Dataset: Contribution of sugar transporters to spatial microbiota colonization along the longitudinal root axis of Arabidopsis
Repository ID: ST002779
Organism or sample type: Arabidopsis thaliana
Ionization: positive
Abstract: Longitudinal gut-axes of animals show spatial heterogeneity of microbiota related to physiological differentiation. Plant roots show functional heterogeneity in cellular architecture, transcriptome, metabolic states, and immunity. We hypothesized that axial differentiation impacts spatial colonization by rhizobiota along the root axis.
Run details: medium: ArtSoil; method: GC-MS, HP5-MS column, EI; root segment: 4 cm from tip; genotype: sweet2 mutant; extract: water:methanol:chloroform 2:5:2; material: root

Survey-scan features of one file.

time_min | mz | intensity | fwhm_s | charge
19.96 | 208.0 | 1.8e4 | 3 | -
19.96 | 415.1 | 1.8e4 | 2 | 1
19.96 | 401.0 | 1.6e4 | 2 | 1
19.96 | 327.0 | 1.3e4 | 2 | 1
19.96 | 505.1 | 1.1e4 | 2 | 1
20.01 | 239.2 | 1.5e4 | 1 | 1
20.10 | 201.1 | 1.1e4 | 2 | 1
20.11 | 239.2 | 2.2e4 | 2 | 1
20.11 | 204.1 | 1.1e4 | 2 | -
20.53 | 451.1 | 1.1e4 | 2 | -
20.57 | 112.1 | 1.1e4 | 2 | -
20.58 | 185.1 | 4.5e4 | 2 | 1
20.67 | 204.1 | 1.4e4 | 2 | -
20.67 | 361.2 | 1.2e4 | 2 | 1
20.74 | 73.1 | 8.4e4 | 2 | 1
20.74 | 267.0 | 1.9e4 | 2 | 1
20.74 | 355.1 | 1.3e5 | 2 | 1
20.74 | 221.1 | 1.3e5 | 2 | 1
20.74 | 429.1 | 1.1e5 | 2 | 1
20.74 | 281.0 | 1.0e5 | 2 | 1
20.74 | 295.1 | 4.2e4 | 2 | 1
20.74 | 503.2 | 4.0e4 | 2 | 1
20.74 | 431.1 | 3.2e4 | 2 | 1
20.74 | 341.0 | 2.9e4 | 2 | 1
20.74 | 369.1 | 2.1e4 | 2 | 1
20.74 | 415.1 | 1.4e4 | 2 | 1
20.74 | 401.0 | 1.4e4 | 2 | 1
20.74 | 505.2 | 1.4e4 | 2 | 1
20.74 | 327.0 | 1.3e4 | 2 | 1
21.12 | 267.2 | 2.3e4 | 2 | 1
21.12 | 201.1 | 1.1e4 | 2 | 1
21.19 | 73.1 | 3.1e4 | 4 | -
21.19 | 267.2 | 2.8e4 | 3 | -
21.19 | 201.1 | 1.5e4 | 3 | 1
21.20 | 341.2 | 1.2e4 | 3 | 1
21.47 | 355.1 | 1.1e5 | 2 | 1
21.47 | 221.1 | 1.1e5 | 2 | 1
21.47 | 281.0 | 8.8e4 | 2 | 1
21.47 | 73.1 | 7.0e4 | 2 | 1
21.47 | 295.1 | 3.7e4 | 2 | 1
21.47 | 341.0 | 2.7e4 | 2 | 1
21.47 | 369.1 | 1.9e4 | 2 | 1
21.47 | 267.0 | 1.5e4 | 2 | 1
21.47 | 505.1 | 1.3e4 | 2 | 1
21.47 | 401.0 | 1.2e4 | 2 | 1
21.47 | 415.0 | 1.1e4 | 2 | -
21.47 | 327.0 | 1.1e4 | 2 | 1
21.47 | 429.1 | 7.7e4 | 2 | 1
21.47 | 503.2 | 3.3e4 | 2 | 1
21.47 | 431.1 | 2.3e4 | 2 | 1
21.61 | 204.1 | 1.5e4 | 2 | 1
21.62 | 197.0 | 1.2e4 | 2 | 1
21.62 | 217.1 | 1.3e4 | 3 | -
21.95 | 73.1 | 5.8e4 | 2 | -
21.95 | 361.2 | 4.0e4 | 2 | 1
21.95 | 217.1 | 4.0e4 | 2 | 1
21.95 | 129.0 | 1.5e4 | 2 | 1
21.95 | 169.0 | 1.4e4 | 2 | 1
21.95 | 271.1 | 1.3e4 | 2 | 1
21.95 | 243.1 | 1.3e4 | 2 | 1
21.95 | 103.0 | 1.2e4 | 2 | 1
21.95 | 324.1 | 4.6e4 | 2 | 1
21.99 | 204.1 | 6.7e4 | 2 | 1
22.15 | 73.1 | 6.9e4 | 2 | 1
22.15 | 355.1 | 1.1e5 | 2 | 1
22.15 | 221.1 | 1.0e5 | 2 | 1
22.15 | 281.0 | 8.6e4 | 2 | 1
22.15 | 429.1 | 7.3e4 | 2 | 1
22.15 | 295.1 | 3.5e4 | 2 | 1
22.15 | 341.0 | 2.7e4 | 2 | 1
22.15 | 503.1 | 2.6e4 | 2 | 1
22.15 | 431.1 | 2.2e4 | 2 | 1
22.15 | 369.1 | 1.8e4 | 2 | 1
22.15 | 267.0 | 1.6e4 | 2 | 1
22.15 | 327.0 | 1.1e4 | 3 | 1
22.16 | 415.0 | 1.1e4 | 2 | 1
22.75 | 217.1 | 1.5e4 | 3 | -
22.87 | 73.1 | 4.0e4 | 3 | -
22.88 | 221.1 | 6.2e4 | 2 | 1
22.88 | 281.0 | 5.5e4 | 3 | 1
22.88 | 295.1 | 2.1e4 | 2 | 1
22.88 | 341.0 | 1.7e4 | 2 | 1
22.88 | 355.1 | 5.6e4 | 2 | 1
22.88 | 429.1 | 4.0e4 | 2 | 1
22.88 | 503.1 | 1.5e4 | 2 | 1
22.88 | 369.1 | 1.1e4 | 2 | -
22.88 | 431.1 | 1.2e4 | 2 | 1
23.70 | 295.1 | 1.5e4 | 2 | 1
23.70 | 221.1 | 4.2e4 | 2 | 1
23.70 | 281.0 | 4.2e4 | 3 | 1
23.70 | 355.1 | 3.9e4 | 3 | 1
23.70 | 429.1 | 2.7e4 | 3 | 1
23.70 | 341.0 | 1.1e4 | 3 | 1
23.92 | 129.0 | 4.6e4 | 2 | -
23.92 | 95.1 | 1.7e4 | 2 | -
23.92 | 107.1 | 1.4e4 | 2 | -
23.92 | 131.1 | 1.3e4 | 3 | -
23.92 | 396.4 | 4.8e4 | 2 | 1
23.92 | 357.4 | 4.5e4 | 2 | 1
23.92 | 486.5 | 2.0e4 | 2 | 1
23.92 | 381.4 | 1.9e4 | 2 | 1
23.92 | 133.0 | 1.7e4 | 3 | -
23.92 | 145.1 | 1.6e4 | 2 | -
23.92 | 121.1 | 1.5e4 | 2 | -
23.92 | 119.1 | 1.5e4 | 3 | -
23.92 | 356.3 | 1.2e4 | 2 | -
23.92 | 81.1 | 1.2e4 | 3 | -
23.92 | 159.1 | 1.2e4 | 2 | -
23.92 | 135.1 | 1.1e4 | 3 | -
23.92 | 161.1 | 1.1e4 | 2 | -
23.92 | 109.1 | 1.1e4 | 2 | -
23.93 | 255.2 | 1.5e4 | 2 | 1
24.38 | 355.1 | 1.1e4 | 9 | 1
24.38 | 221.1 | 1.5e4 | 8 | 1
24.67 | 221.1 | 2.9e4 | 3 | 1
24.67 | 355.1 | 2.6e4 | 3 | 1
24.67 | 429.1 | 1.7e4 | 3 | 1
25.83 | 221.1 | 1.8e4 | 4 | 1
25.84 | 355.1 | 1.7e4 | 4 | 1
25.85 | 429.1 | 1.2e4 | 3 | 1
